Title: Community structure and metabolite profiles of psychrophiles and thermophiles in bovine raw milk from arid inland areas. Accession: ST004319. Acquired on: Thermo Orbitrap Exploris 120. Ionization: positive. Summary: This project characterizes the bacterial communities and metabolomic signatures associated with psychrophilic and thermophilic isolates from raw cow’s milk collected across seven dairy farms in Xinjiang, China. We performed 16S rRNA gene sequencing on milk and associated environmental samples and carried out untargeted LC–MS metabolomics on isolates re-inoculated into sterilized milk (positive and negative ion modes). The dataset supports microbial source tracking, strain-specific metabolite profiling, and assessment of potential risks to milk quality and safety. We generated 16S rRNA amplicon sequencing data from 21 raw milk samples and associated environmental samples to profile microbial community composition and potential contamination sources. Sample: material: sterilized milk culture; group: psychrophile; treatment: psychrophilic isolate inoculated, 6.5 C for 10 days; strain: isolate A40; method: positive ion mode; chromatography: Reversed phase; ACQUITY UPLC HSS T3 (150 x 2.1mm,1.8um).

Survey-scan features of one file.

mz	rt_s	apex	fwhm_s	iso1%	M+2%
241.2041	252	1.7e5	2	32	-
540.0298	252	4.7e4	24	-	-
689.9642	252	4.6e4	17	-	-
363.4972	253	6.3e4	2	-	-
335.2319	253	3.9e4	8	-	-
416.3532	253	2.2e5	2	33	-
295.1029	253	1.1e5	3	-	-
228.2326	253	7.7e4	2	-	-
489.3154	253	7.1e4	3	68	-
457.1562	253	6.9e4	3	-	-
544.7405	253	5.1e4	3	64	-
325.1137	253	4.5e4	3	-	-
872.5014	253	4.0e4	3	-	-
270.5186	253	3.8e4	8	-	-
273.1679	254	2.8e5	5	14	-
125.0963	254	6.1e4	5	-	-
271.1523	254	3.8e4	11	-	-
469.3280	254	2.1e5	2	31	-
251.1859	254	1.7e5	5	14	-
244.2156	254	8.6e4	3	-	-
511.3286	254	7.3e4	3	50	-
483.9824	254	4.2e4	5	-	-
300.2784	254	3.5e5	3	37	-
200.5214	254	1.9e5	2	41	-
363.2385	255	9.0e4	27	-	-
262.2382	255	5.1e4	2	-	-
290.7921	256	7.7e4	29	-	-
533.3419	256	7.5e4	2	57	-
290.9928	256	4.6e4	6	-	-
102.0340	256	3.0e5	17	-	-
208.1562	256	4.3e4	5	-	-
485.3599	257	7.3e4	2	27	-
555.3545	257	6.9e4	2	64	-
280.1915	257	4.3e4	3	-	-
577.3683	257	5.4e4	3	-	-
313.1779	257	5.4e4	4	-	-
262.1807	258	9.3e4	3	21	-
545.1453	258	1.2e5	3	34	-
179.0931	258	5.5e4	4	-	-
599.3812	258	5.0e4	3	57	-
113.0711	258	4.0e4	5	-	-
140.0821	258	3.7e4	6	-	-
368.2450	259	4.2e4	2	-	-
174.1855	259	1.3e5	2	-	-
127.1119	259	4.9e4	3	-	-
621.3945	260	4.0e4	3	75	-
643.4076	260	4.2e4	3	51	-
235.1729	260	4.1e4	2	-	-
262.2382	261	3.5e5	2	17	-
455.1897	261	2.4e5	2	27	-
228.2326	261	1.9e5	3	13	-
173.0805	261	8.8e4	3	-	-
249.1702	261	3.8e4	5	-	-
334.0353	261	3.8e4	2	-	-
528.2062	262	3.8e4	1	-	-
182.0451	262	3.2e5	2	8	-
168.0294	262	5.9e4	2	-	-
196.0608	262	3.7e4	3	-	-
478.9755	262	5.0e4	2	58	-
493.6514	263	5.5e4	2	66	-
306.2646	263	9.0e4	2	-	-
302.0206	263	5.4e4	3	-	-
284.0587	263	5.3e4	3	-	-
216.1962	263	4.9e4	2	-	-
220.1085	264	2.0e5	2	13	-
302.2121	264	1.4e5	2	18	-
251.1859	264	1.2e5	4	14	-
523.0022	265	3.9e4	2	82	-
315.6156	265	6.6e4	8	-	-
901.6005	265	6.2e4	15	-	-
537.6777	265	4.0e4	3	67	-
574.2868	265	3.8e4	2	-	-
358.2596	266	5.2e4	2	-	-
163.1332	266	8.7e4	5	-	-
179.1183	267	5.1e4	2	-	-
185.1151	267	2.0e5	4	9	-
582.0387	267	3.8e4	2	54	-
219.1384	267	1.4e5	5	21	-
312.2388	268	3.7e4	4	-	-
285.5542	269	1.1e5	5	-	-
283.1159	269	9.8e4	3	-	-
261.1330	269	4.4e4	3	-	-
197.1177	269	4.3e4	47	-	-
344.1324	269	5.5e4	3	-	-
902.2699	269	4.2e4	8	-	-
290.1241	269	4.0e4	2	-	-
198.1493	269	9.2e4	3	-	-
427.8277	269	8.0e4	4	46	-
901.4881	269	4.4e4	2	205	-
193.1340	269	2.0e5	3	12	-
399.1271	269	6.4e4	2	-	-
285.8886	269	5.6e4	4	34	-
257.1366	270	3.9e4	6	-	-
177.1277	271	5.0e4	3	-	-
811.8430	271	5.0e4	3	-	-
811.6416	271	4.1e4	9	-	-
902.0469	272	7.0e4	17	-	-
221.1753	272	3.8e4	4	-	-
243.1572	272	1.1e5	4	-	-
901.9350	272	8.8e4	12	-	-
243.2071	272	5.3e4	2	-	-
265.1893	273	5.0e4	2	-	-
447.3326	273	1.2e5	2	56	-
811.7409	273	5.0e4	2	-	-
309.2279	273	1.2e5	4	17	-
207.1595	273	3.9e4	5	-	-
102.0340	273	2.8e5	6	-	-
331.2099	273	9.5e4	4	16	-
540.3648	274	5.7e4	19	-	-
240.1389	274	4.4e4	2	-	-
529.3494	275	5.9e4	4	32	-
229.1416	275	3.9e4	5	-	-
901.7124	275	8.6e4	9	-	-
205.0605	276	5.2e4	3	-	-
155.0471	276	6.4e4	3	-	-
220.1314	276	4.1e4	2	-	-
471.4530	277	4.1e4	2	-	-
182.1543	277	7.2e4	5	-	-
902.1586	277	6.3e4	2	-	-
236.2301	277	4.1e4	3	-	-
265.1916	277	5.8e4	2	-	-
811.9424	277	4.5e4	6	-	-
267.1862	278	4.1e4	2	-	-
244.1914	278	4.1e4	4	-	-
810.0425	278	4.1e4	15	-	-
292.2027	278	8.0e4	2	-	-
233.0790	279	5.0e4	2	-	-
324.8221	279	4.8e4	14	-	-
314.1850	279	3.9e4	2	-	-
243.1572	279	2.7e5	2	10	-
168.0295	279	4.5e4	2	-	-
196.0609	280	2.6e5	2	11	-
219.1749	280	1.5e5	2	14	25
285.1679	280	6.4e4	4	-	-
263.1865	280	5.3e4	4	-	-
290.2696	280	8.9e4	3	21	-
238.1208	281	1.9e5	3	14	-
260.1029	281	5.7e4	2	-	-
221.1154	281	4.3e4	3	-	-
236.2301	282	9.4e4	3	31	-
383.1458	282	6.9e4	3	-	-
901.4883	282	3.9e4	6	-	-
471.4531	282	8.7e4	2	27	-
423.1384	282	6.0e4	3	-	-
256.1912	282	4.4e4	3	-	-
401.1562	282	4.3e4	2	-	-
347.4280	282	4.2e4	12	-	-
135.0807	282	3.9e4	2	-	-
576.3689	282	3.9e4	4	-	-
178.1230	283	2.1e5	2	13	-
571.4693	283	1.0e5	3	40	-
212.1650	283	3.1e5	2	13	-
230.1755	283	1.4e5	3	15	-
252.1578	283	8.6e4	3	-	-
598.3832	283	4.1e4	3	45	-
242.1756	283	7.2e4	3	-	-
441.8435	283	4.1e4	5	69	-
295.2330	283	3.7e4	4	-	-
264.1576	284	1.1e5	3	15	-
519.9105	284	4.4e4	5	43	-
302.2696	284	4.1e4	2	-	-
358.1481	284	1.0e5	2	-	-
346.6085	284	6.6e4	5	62	-
294.8980	284	7.2e4	4	-	-
264.2251	284	9.4e4	2	35	-
519.4090	284	6.7e4	6	-	-
187.0652	284	5.9e4	7	-	-
347.2305	285	8.2e4	3	-	-
265.2016	285	5.4e4	5	-	-
340.2312	285	2.0e5	2	23	-
295.1732	285	1.4e5	2	20	-
325.2493	285	6.2e4	3	-	-
332.3166	285	4.3e4	7	-	-
279.2048	285	1.0e5	2	-	-
257.2229	285	1.0e5	2	-	-
240.1963	285	3.9e4	2	-	-
230.2119	285	3.8e4	2	-	-
287.1836	285	3.7e4	5	-	-
438.3224	287	4.8e4	2	-	-
262.2382	287	6.8e4	2	-	-
902.0461	287	4.0e4	5	-	-
216.1962	288	1.6e5	2	19	-
334.2960	288	7.9e4	2	-	-
238.1782	288	6.7e4	3	-	-
200.2125	288	4.0e4	2	-	-
222.1469	288	2.3e5	4	13	-
262.2171	288	6.8e4	2	-	-
251.7337	288	2.3e5	3	31	-
376.2029	288	5.8e4	3	-	-
198.1856	288	4.1e4	3	-	-
200.1649	288	1.8e5	4	-	-
306.2434	289	1.8e5	2	22	-
264.2327	289	7.4e4	2	-	-
219.1747	289	9.3e4	3	17	-
471.4530	289	4.8e4	2	-	-
859.4838	289	4.5e4	2	52	-
313.1265	289	3.4e5	2	14	-
291.1445	289	7.4e4	2	-	-
583.3777	289	5.4e4	4	67	-
308.1711	289	4.8e4	2	-	-
244.2276	290	1.0e5	3	19	-
304.2853	290	6.5e4	3	-	-
627.4034	290	3.8e4	2	69	-
561.3647	290	3.7e4	4	93	-
649.4168	290	3.7e4	3	74	-
671.4289	291	4.0e4	4	67	-
213.1100	291	3.8e4	6	-	-
271.0971	291	5.2e4	2	-	-
389.2529	291	4.6e4	5	-	-
139.1120	291	3.9e4	2	-	-
125.0963	292	1.4e5	3	-	-
360.2938	292	1.0e5	2	25	-
113.0599	292	5.8e4	4	-	-
329.1691	292	1.4e5	2	21	-
247.1547	292	7.0e4	3	-	-
274.2384	292	6.4e4	2	-	-
102.0340	293	3.2e5	33	-	-
712.8850	293	4.5e4	2	105	-
112.0181	293	3.4e5	11	-	-
178.0997	293	5.7e4	2	-	-
234.1471	293	3.9e4	4	-	-
315.1785	294	5.6e4	4	-	-
343.2543	294	5.4e4	3	41	-
159.1171	294	6.4e4	2	-	-
408.2906	294	4.8e4	3	43	-
309.0621	294	3.8e4	3	-	-
542.3407	294	3.8e4	15	-	-
346.3324	295	2.1e5	3	20	-
270.2433	295	5.3e4	2	-	-
397.1614	295	1.8e5	3	18	-
237.1474	295	4.5e4	8	-	-
437.1539	296	2.9e5	2	21	-
380.2626	296	2.6e5	2	24	-
302.1968	296	7.6e4	3	-	-
546.3570	296	5.7e4	5	-	-
186.1855	297	8.1e4	3	32	-
288.2538	297	5.6e4	2	-	-
377.8196	297	3.0e5	3	54	-
198.1856	297	1.4e5	3	16	-
180.1750	297	1.2e5	3	-	-
252.2154	297	1.1e5	2	48	-
474.3586	297	1.1e5	3	36	-
590.3836	297	4.6e4	4	-	-
208.1700	297	4.4e4	3	-	-
181.1591	297	4.0e4	3	-	-
339.1371	297	3.8e4	2	-	-
245.1754	297	4.1e4	3	-	-
345.1164	297	4.9e4	2	-	-
427.4266	297	4.8e4	3	30	-
304.2853	298	7.2e4	4	-	-
112.0185	299	3.3e5	1	-	-
250.2458	299	4.4e4	3	-	-
471.2200	299	3.8e4	3	-	-
300.2538	299	1.9e5	3	34	-
339.1573	299	7.7e4	3	24	-
355.8065	300	7.2e4	3	43	-
112.0184	300	3.6e5	2	-	-
278.2405	300	4.1e4	3	40	-
353.1461	300	9.8e4	3	28	-
109.1014	300	4.8e4	3	-	-
650.6068	300	4.4e4	16	-	-
144.1385	301	1.3e5	3	-	-
542.5082	301	5.5e4	4	-	-
266.2483	301	5.5e4	2	-	-
207.1421	302	1.2e5	2	-	-
361.3069	302	4.7e4	3	-	-
583.4000	302	4.4e4	3	-	-
376.8116	303	6.2e4	3	-	-
232.1912	303	4.9e4	2	-	-
228.2690	303	7.0e4	2	-	-
129.0701	303	5.3e4	5	-	-
542.8426	303	4.6e4	16	-	-
406.3534	304	1.8e5	3	25	-
301.1992	304	7.0e4	3	-	-
478.3537	304	4.2e4	2	-	-
300.2537	304	7.0e4	2	-	-
450.3797	304	8.0e4	2	-	-
197.1540	305	4.4e4	4	-	-
238.1419	305	9.8e4	3	-	-
216.1598	305	1.2e5	3	-	-
376.2030	305	5.8e4	3	-	-
179.1434	305	4.8e4	6	-	-
170.1179	305	3.7e4	4	-	-
166.0358	306	4.2e4	3	-	-
269.2117	306	2.1e5	3	16	-
190.1265	306	1.2e5	2	-	-
243.2070	306	4.9e4	3	-	-
399.1633	306	4.8e4	2	-	-
317.2802	306	4.7e4	2	-	-
376.8118	306	5.7e4	3	64	-
235.1310	306	1.4e5	4	14	-
195.1383	306	9.3e4	4	-	-
173.1651	307	6.4e4	3	-	-
312.0640	307	5.3e4	2	-	-
427.4265	307	4.9e4	3	-	-
315.4309	308	6.5e4	2	-	-
213.1490	308	4.6e4	5	-	-
292.1033	308	4.6e4	27	-	-
296.2567	308	1.9e5	2	17	-
415.2026	308	6.9e4	2	-	-
100.0140	308	5.7e4	6	-	-
451.1697	308	2.2e5	2	22	-
378.3224	308	6.2e4	3	-	-
209.1540	308	5.4e4	18	-	-
411.1771	308	1.7e5	3	26	-
301.2856	308	7.7e4	2	-	-
152.9952	308	5.6e4	51	-	-
245.7337	308	5.0e4	6	-	-
122.0966	308	4.9e4	11	-	-
299.1107	309	2.2e5	3	17	-
224.9889	309	7.0e4	5	-	-
135.0442	309	4.9e4	5	-	-
133.0287	309	4.3e4	4	-	-
277.1283	309	4.1e4	2	-	-
226.1595	309	3.9e4	5	-	-
102.0340	309	3.2e5	2	-	-
545.3711	309	5.1e4	2	-	-
337.1992	309	8.5e4	4	-	-
182.1906	309	6.3e4	10	-	-
248.1628	309	5.5e4	1	-	-
847.7002	309	4.9e4	5	-	-
118.5278	310	1.1e5	94	-	-
451.3305	310	4.8e4	2	-	-
195.0656	310	3.2e5	4	11	-
542.6752	310	9.9e4	7	-	-
112.5198	310	6.7e4	6	-	-
759.2243	310	4.0e4	15	-	-
384.3095	310	1.9e5	2	21	-
240.1963	310	7.8e4	3	-	-
258.2068	310	4.5e4	3	-	-
357.2700	310	4.1e4	2	-	-
399.1633	311	2.5e5	2	18	-
394.2082	311	7.5e4	2	44	-
377.1812	311	7.0e4	3	-	-
428.3360	311	6.0e4	3	-	-
406.3535	311	1.5e5	2	28	-
360.2328	311	4.8e4	2	-	-
537.1668	311	4.7e4	10	-	-
330.1349	311	4.0e4	2	-	-
328.1492	311	2.5e5	2	48	-
329.6497	311	8.4e4	1	-	-
640.2853	311	5.7e4	2	-	-
290.5909	311	5.1e4	4	-	-
650.3149	311	4.9e4	2	-	-
100.0120	311	3.2e5	1	-	-
186.2219	311	2.6e5	2	15	-
577.3712	311	6.8e4	2	-	-
307.1892	311	5.9e4	5	-	-
213.1139	311	5.7e4	11	-	-
224.0921	312	1.8e5	4	-	-
300.2177	312	5.7e4	4	-	-
354.2261	312	5.4e4	3	-	-
660.2699	312	4.8e4	2	-	-
307.2360	312	4.8e4	1	-	-
109.0225	312	2.5e5	55	-	-
267.1962	312	1.7e5	3	16	-
163.1120	312	1.6e5	3	-	-
288.2630	312	1.2e5	4	-	-
847.0984	312	5.1e4	5	-	-
703.5759	312	4.9e4	7	-	-
155.9940	312	4.7e4	8	-	-
334.1140	312	4.6e4	17	-	-
167.9989	312	8.7e4	59	-	-
691.5107	312	6.6e4	4	-	-
235.1698	312	4.4e4	8	-	-
288.3351	312	4.1e4	2	-	-
288.2561	313	2.2e5	2	17	-
288.3176	313	1.9e5	4	-	-
291.2993	313	9.3e4	4	-	-
390.3588	313	6.9e4	3	-	-
289.3105	313	6.7e4	1	-	-
158.1542	313	4.0e4	4	-	-
249.2221	313	3.9e4	4	-	-
130.5334	313	6.9e4	2	-	-
359.2411	313	4.4e4	3	-	-
445.6365	313	3.8e4	3	-	-
254.2483	313	9.6e4	3	-	-
330.5008	313	5.3e4	8	-	-
542.8859	313	5.1e4	2	-	-
283.2634	313	4.2e4	3	-	-
392.3368	313	1.2e5	2	-	-
288.1757	313	1.1e5	2	27	-
847.2997	313	7.0e4	8	-	-
283.2746	313	5.1e4	2	-	-
102.0551	313	4.0e4	3	-	-
391.8354	314	1.5e5	3	-	-
235.1331	314	9.2e4	2	-	-
200.2013	314	8.0e4	4	-	-
363.1965	314	5.4e4	3	-	-
302.1968	314	5.0e4	4	-	-
394.0365	314	4.8e4	2	-	-
261.5591	314	4.6e4	3	-	-
291.1081	314	8.5e4	2	-	-
249.1853	314	8.4e4	3	-	-
259.0815	314	4.1e4	2	-	-
313.0903	314	2.4e5	2	-	-
815.6972	314	4.8e4	7	-	-
307.0974	315	7.4e4	2	-	-
413.3785	315	6.6e4	4	-	-
230.1404	315	3.9e4	15	-	-
